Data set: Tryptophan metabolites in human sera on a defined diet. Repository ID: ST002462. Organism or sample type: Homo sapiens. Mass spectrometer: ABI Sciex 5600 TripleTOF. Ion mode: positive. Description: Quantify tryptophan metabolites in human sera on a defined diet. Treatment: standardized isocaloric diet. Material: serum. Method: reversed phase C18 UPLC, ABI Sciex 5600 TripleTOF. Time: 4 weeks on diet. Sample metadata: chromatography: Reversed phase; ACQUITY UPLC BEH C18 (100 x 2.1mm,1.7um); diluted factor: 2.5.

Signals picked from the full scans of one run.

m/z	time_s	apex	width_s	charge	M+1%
87.949	568	2.2e2	18	-	-
182.981	568	2.2e2	7	-	-
135.093	568	1.9e2	21	-	-
371.145	568	1.9e2	7	-	-
133.113	568	1.5e2	34	-	-
268.135	568	1.3e2	51	-	-
179.161	568	1.1e2	28	-	-
153.070	568	1.1e2	57	-	-
243.909	568	9.9e1	18	-	-
163.124	568	9.2e1	18	-	-
138.000	568	6.7e1	78	-	-
195.933	570	4.0e2	64	-	-
235.157	570	2.6e2	18	-	-
125.998	570	1.1e2	60	-	-
274.119	570	1.0e2	16	-	-
91.511	570	8.0e1	55	-	-
68.998	570	6.1e1	46	-	-
236.189	573	7.9e2	18	-	-
292.223	573	7.9e2	11	1	22
352.287	573	7.5e2	25	-	-
115.974	573	6.6e2	90	-	-
214.202	573	5.5e2	14	-	-
352.353	573	4.8e2	34	-	-
235.196	573	3.8e2	18	-	-
123.110	573	3.8e2	9	-	-
118.097	573	3.7e2	120	-	-
117.969	573	3.2e2	21	-	-
302.176	573	3.2e2	30	-	-
294.276	573	3.0e2	16	-	-
172.994	573	2.9e2	11	-	-
273.196	573	2.8e2	14	-	-
195.159	573	2.8e2	14	-	-
258.914	573	2.7e2	14	-	-
203.074	573	2.6e2	16	-	-
252.224	573	2.4e2	11	-	-
225.984	573	2.4e2	18	-	-
167.122	573	2.4e2	14	-	-
169.103	573	2.3e2	14	-	-
252.129	573	2.0e2	41	-	-
132.077	573	2.0e2	11	-	-
